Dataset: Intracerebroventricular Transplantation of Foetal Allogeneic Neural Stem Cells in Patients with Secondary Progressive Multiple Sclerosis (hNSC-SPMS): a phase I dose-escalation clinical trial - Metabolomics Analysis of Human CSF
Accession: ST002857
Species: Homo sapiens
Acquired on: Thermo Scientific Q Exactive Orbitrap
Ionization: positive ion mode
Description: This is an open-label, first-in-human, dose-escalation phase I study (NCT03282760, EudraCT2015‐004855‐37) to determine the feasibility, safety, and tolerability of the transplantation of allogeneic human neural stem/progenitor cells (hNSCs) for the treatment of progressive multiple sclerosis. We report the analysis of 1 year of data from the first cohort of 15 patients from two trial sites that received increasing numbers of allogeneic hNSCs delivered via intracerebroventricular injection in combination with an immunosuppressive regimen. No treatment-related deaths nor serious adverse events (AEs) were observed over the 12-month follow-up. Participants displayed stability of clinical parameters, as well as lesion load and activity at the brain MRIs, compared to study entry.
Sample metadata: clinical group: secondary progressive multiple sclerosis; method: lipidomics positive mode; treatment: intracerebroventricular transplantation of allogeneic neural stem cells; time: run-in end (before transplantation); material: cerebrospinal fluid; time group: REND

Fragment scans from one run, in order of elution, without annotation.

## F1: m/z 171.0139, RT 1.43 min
main peaks, >20%: 89.072	72.045	139.134	111.150	71.951	64.884

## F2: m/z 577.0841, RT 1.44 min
main peaks, >20%: 441.285	402.847	365.105	106.111	90.891	79.074	52.933

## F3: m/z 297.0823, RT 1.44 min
main peaks, >20%: 283.030	281.051
other peaks, <20%: 91.058	266.999	225.043	73.048	265.019

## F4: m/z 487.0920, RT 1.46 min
main peaks, >20%: 487.089	257.265	290.919	208.059	52.007

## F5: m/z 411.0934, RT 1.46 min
main peaks, >20%: 411.094
other peaks, <20%: 72.493	65.416	93.073	110.102

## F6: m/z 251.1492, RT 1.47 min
main peaks, >20%: 167.055	209.102
other peaks, <20%: 149.045	169.035	135.081

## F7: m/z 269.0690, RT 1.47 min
main peaks, >20%: 104.993	167.056	227.022	229.002	209.103
other peaks, <20%: 65.891	170.923	185.143

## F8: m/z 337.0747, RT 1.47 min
main peaks, >20%: 223.847	58.443	84.628	174.545	241.410	212.545	195.960	51.048	59.522	63.807

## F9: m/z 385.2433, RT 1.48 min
main peaks, >20%: 175.045	121.107	190.132	76.036

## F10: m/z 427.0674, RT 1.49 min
main peaks, >20%: 414.336	241.880	290.595	183.397	200.695	51.086	234.685	74.168	174.771	52.864	72.529	77.574

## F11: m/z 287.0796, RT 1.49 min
main peaks, >20%: 227.022	229.001	227.040	233.144

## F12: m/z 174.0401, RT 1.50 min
main peaks, >20%: 135.674	169.035	65.957	152.547	90.110	85.639	54.798	50.497

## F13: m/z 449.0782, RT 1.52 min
main peaks, >20%: 91.058	344.978	363.022	433.668
other peaks, <20%: 73.047

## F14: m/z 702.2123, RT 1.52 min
main peaks, >20%: 695.667	614.449	207.200	646.729	555.480	182.136	79.874	182.153	89.862	51.076

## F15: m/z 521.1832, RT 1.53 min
main peaks, >20%: 59.061
other peaks, <20%: 180.379	192.611	50.736	56.453	107.636	110.496	63.085

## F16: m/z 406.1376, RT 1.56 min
main peaks, >20%: 54.936	296.940	347.902	104.026

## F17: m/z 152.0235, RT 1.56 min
main peaks, >20%: 60.494	140.943	98.787	58.223	65.483	69.751

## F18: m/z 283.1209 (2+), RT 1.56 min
main peaks, >20%: 225.043	223.064
other peaks, <20%: 301.059	227.022	285.030	285.007

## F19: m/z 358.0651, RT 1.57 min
main peaks, >20%: 300.062
other peaks, <20%: 91.058	299.062	284.030	288.007	358.068	191.107	282.053	73.048	287.007	92.062

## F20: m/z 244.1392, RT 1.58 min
main peaks, >20%: 119.019	161.066	179.076	142.035	137.030	160.046
other peaks, <20%: 228.040	101.009	184.082	165.198

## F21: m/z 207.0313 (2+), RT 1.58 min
main peaks, >20%: 225.043	227.022	167.055
other peaks, <20%: 225.065	143.037	169.034	140.814	72.596	130.933	149.045	68.391	136.840	159.442	88.069

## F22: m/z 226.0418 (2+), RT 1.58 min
main peaks, >20%: 228.041	226.043
other peaks, <20%: 230.020	143.037	120.020	248.012	230.001	162.067	161.046	180.078	229.020

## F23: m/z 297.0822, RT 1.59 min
main peaks, >20%: 283.030	281.051	266.999
other peaks, <20%: 91.058	73.048	225.043	265.020	219.177	229.003	268.978	59.024

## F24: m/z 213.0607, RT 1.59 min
main peaks, >20%: 171.032	171.014	171.047
other peaks, <20%: 153.022

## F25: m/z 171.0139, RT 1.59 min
main peaks, >20%: 171.015	89.072	72.045	163.186	96.110	149.891	145.922

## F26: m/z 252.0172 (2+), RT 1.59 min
main peaks, >20%: 168.055	167.055	210.104	229.000
other peaks, <20%: 247.013	150.046	230.999	149.045	209.103	229.021	250.073	227.563	97.088	65.614

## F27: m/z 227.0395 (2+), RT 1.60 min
main peaks, >20%: 167.055
other peaks, <20%: 227.041	229.001	149.045	229.037	169.035	247.012	209.102

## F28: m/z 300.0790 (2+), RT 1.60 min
main peaks, >20%: 302.060
other peaks, <20%: 286.029	284.026	282.051	91.058	267.999	269.996

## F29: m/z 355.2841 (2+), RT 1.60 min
main peaks, >20%: 91.058	285.010	73.048
other peaks, <20%: 303.020	268.978	266.999

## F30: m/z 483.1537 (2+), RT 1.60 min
main peaks, >20%: 223.063	142.102	83.083	56.416	52.353	56.149	53.474
